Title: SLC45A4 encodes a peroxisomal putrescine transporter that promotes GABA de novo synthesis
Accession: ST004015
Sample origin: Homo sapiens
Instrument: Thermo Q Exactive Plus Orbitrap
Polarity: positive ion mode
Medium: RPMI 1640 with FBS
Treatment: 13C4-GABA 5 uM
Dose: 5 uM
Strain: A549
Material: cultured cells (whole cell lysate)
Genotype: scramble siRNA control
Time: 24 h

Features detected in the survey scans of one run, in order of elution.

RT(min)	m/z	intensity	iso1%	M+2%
0.45	231.099	3.2e4	-	-
0.47	208.154	3.2e4	-	-
0.52	274.170	3.3e4	-	-
0.55	289.916	4.3e4	-	-
0.56	184.024	3.2e4	-	-
0.56	274.273	3.1e4	-	-
0.56	140.999	3.1e4	-	-
0.57	230.247	3.2e4	-	-
0.57	281.929	3.2e4	-	-
0.57	270.278	3.1e4	-	-
0.58	179.994	3.3e4	-	-
0.60	172.097	3.2e4	-	-
0.65	188.128	3.1e4	-	-
0.66	143.081	3.3e4	-	-
0.69	301.983	3.5e4	-	-
0.69	201.996	3.1e4	-	-
0.73	286.248	3.1e4	-	-
0.75	192.944	3.4e4	-	-
0.75	178.035	3.1e4	-	-
0.76	381.109	3.3e4	-	-
0.76	184.024	3.2e4	-	-
0.79	267.195	3.2e4	-	-
0.81	204.226	3.3e4	-	-
0.82	110.060	3.8e4	-	-
0.82	253.923	3.7e4	-	-
0.83	257.135	3.8e4	-	-
0.83	101.116	3.1e4	-	-
0.85	89.108	4.3e4	-	-
0.85	229.198	3.2e4	-	-
0.88	380.997	3.1e4	-	-
0.88	340.020	3.5e4	-	-
0.89	326.934	3.4e4	-	-
0.90	381.934	3.4e4	-	-
0.92	213.930	3.8e4	-	-
0.92	136.940	3.3e4	-	-
0.93	296.918	3.4e4	-	-
0.95	147.959	3.1e4	-	-
0.96	152.100	3.1e4	-	-
0.98	178.035	3.1e4	-	-
0.99	167.964	3.2e4	-	-
1.00	218.153	3.1e4	-	-
1.01	184.024	3.1e4	-	-
1.02	133.101	3.3e4	-	-
1.02	84.064	3.1e4	-	-
1.04	216.027	3.1e4	-	-
1.06	205.998	3.7e4	-	-
1.06	270.278	3.2e4	-	-
1.07	389.214	3.2e4	-	-
1.09	362.982	3.1e4	-	-
1.10	167.106	3.6e4	-	-
1.10	392.906	3.2e4	-	-
1.11	132.089	3.1e4	-	-
1.13	188.175	4.5e4	-	-
1.16	924.267	4.7e4	-	-
1.16	162.907	3.5e4	-	-
1.18	902.392	9.7e4	-	-
1.18	850.248	6.2e4	-	-
1.18	306.263	3.8e4	-	-
1.18	449.336	2.6e5	29	-
1.18	664.455	2.2e5	-	-
1.18	685.434	2.0e5	-	-
1.18	429.239	2.0e5	-	-
1.18	629.194	1.1e5	-	-
1.18	723.511	8.2e4	-	-
1.18	778.229	5.6e4	59	-
1.18	822.480	3.8e4	-	-
1.18	701.407	3.6e4	-	-
1.19	813.556	5.8e4	-	-
1.19	610.183	4.9e4	-	-
1.19	654.330	4.3e4	-	-
1.19	582.206	4.0e4	-	-
1.19	316.001	3.9e4	-	-
1.19	172.097	3.3e4	-	-
1.20	702.212	1.3e5	71	50
1.20	851.249	5.2e4	84	-
1.20	801.550	5.1e4	-	-
1.20	925.267	4.4e4	-	-
1.20	121.028	3.8e4	-	-
1.20	424.281	1.6e5	30	-
1.20	686.437	9.6e4	-	-
1.20	665.459	6.3e4	-	-
1.20	943.418	5.5e4	-	-
1.20	792.627	3.7e4	-	-
1.20	473.317	3.5e4	-	-
1.20	363.954	3.3e4	-	-
1.21	554.175	1.9e5	52	32
1.21	628.193	1.8e5	-	-
1.21	776.230	9.5e4	74	-
1.21	167.034	3.2e4	-	-
1.21	495.268	8.2e4	-	-
1.21	589.479	7.2e4	-	-
1.21	371.101	7.1e4	-	-
1.21	930.423	3.9e4	-	-
1.21	214.180	3.8e4	-	-
1.22	480.156	1.4e5	37	-
1.22	389.111	1.1e5	-	-
1.22	198.185	1.1e5	-	-
1.22	173.132	7.4e4	-	-
1.22	630.191	6.8e4	-	-
1.22	903.395	5.8e4	-	-
1.22	297.082	4.6e4	-	-
1.22	368.263	3.7e4	-	-
1.22	91.055	3.5e4	-	-
1.22	643.525	3.5e4	-	-
1.22	337.983	3.3e4	-	-
1.22	80.050	3.2e4	-	-
1.22	610.539	9.8e4	36	-
1.22	338.341	9.3e4	-	-
1.22	612.555	7.9e4	36	-
1.22	647.457	7.6e4	52	-
1.22	584.524	7.1e4	-	-
1.22	533.349	6.4e4	-	-
1.22	223.063	5.8e4	-	-
1.22	406.138	4.6e4	-	-
1.22	288.944	4.6e4	-	-
1.22	266.173	4.3e4	-	-
1.22	618.514	3.8e4	-	-
1.22	256.227	3.8e4	-	-
1.22	227.164	3.7e4	-	-
1.23	208.169	1.5e5	-	-
1.23	401.341	1.5e5	-	-
1.23	329.153	1.1e5	-	-
1.23	492.323	1.0e5	32	-
1.23	343.169	8.6e4	-	-
1.23	884.540	8.3e4	64	-
1.23	463.130	7.9e4	-	-
1.23	191.143	7.2e4	-	-
1.23	838.556	7.0e4	62	-
1.23	227.211	6.9e4	-	-
1.23	209.177	6.8e4	-	-
1.23	886.555	6.5e4	60	-
1.23	638.570	6.1e4	-	-
1.23	339.289	5.4e4	-	-
1.23	429.372	3.6e4	-	-
1.23	341.941	3.4e4	-	-
1.24	209.153	1.7e5	-	-
1.24	385.273	6.8e4	-	-
1.24	520.354	6.2e4	-	-
1.24	430.243	6.0e4	-	-
1.24	484.253	5.4e4	-	-
1.24	118.065	4.7e4	-	-
1.24	465.206	4.3e4	-	-
1.24	163.148	4.3e4	-	-
1.24	306.300	4.0e4	-	-
1.24	370.354	3.4e4	-	-
1.24	538.519	9.7e4	39	-
1.24	617.510	8.4e4	-	-
1.24	250.177	8.0e4	-	-
1.24	615.494	6.1e4	-	-
1.24	345.184	5.5e4	-	-
1.24	310.158	4.7e4	-	-
1.24	254.211	4.4e4	-	-
1.24	390.111	3.7e4	-	-
1.25	311.179	8.4e4	-	-
1.25	606.237	8.4e4	-	-
1.25	315.174	6.1e4	-	-
1.25	325.158	5.0e4	-	-
1.25	343.132	4.3e4	-	-
1.25	325.143	3.6e4	-	-
1.25	611.188	3.4e4	-	-
1.25	768.536	1.2e5	53	-
1.26	463.327	4.5e4	-	-
1.26	310.201	3.4e4	-	-
1.27	414.214	1.9e5	21	-
1.27	431.094	9.2e4	-	-
1.27	432.237	8.0e4	-	-
1.27	211.012	6.2e4	-	-
1.27	404.206	8.2e4	-	-
1.27	560.500	4.0e4	-	-
1.28	395.292	2.9e5	-	-
1.28	316.001	5.3e4	-	-
1.28	286.948	4.7e4	-	-
1.29	360.362	1.9e5	35	-
1.29	537.878	5.4e4	-	-
1.29	856.580	1.3e5	58	-
1.29	861.616	9.3e4	-	-
1.29	302.196	3.9e4	-	-
1.30	858.595	1.6e5	50	-
1.30	816.585	1.5e5	-	-
1.30	369.351	1.4e5	-	-
1.30	796.524	1.3e5	-	-
1.30	554.905	1.3e5	-	-
1.30	771.512	1.1e5	-	-
1.30	814.564	7.5e4	-	-
1.30	318.190	4.1e4	-	-
1.30	776.554	2.0e5	-	-
1.30	862.629	1.7e5	-	-
1.30	412.777	1.2e5	-	-
1.30	577.518	9.3e4	-	-
1.30	824.553	9.0e4	-	-
1.30	802.533	8.4e4	-	-
1.30	399.263	6.6e4	-	-
1.30	700.571	5.8e4	-	-
1.31	790.570	2.7e5	56	-
1.31	822.596	1.4e5	-	-
1.31	820.617	1.4e5	-	-
1.31	778.571	1.3e5	63	-
1.31	824.612	6.7e4	-	-
1.31	862.551	5.8e4	-	-
1.31	778.534	2.2e5	-	-
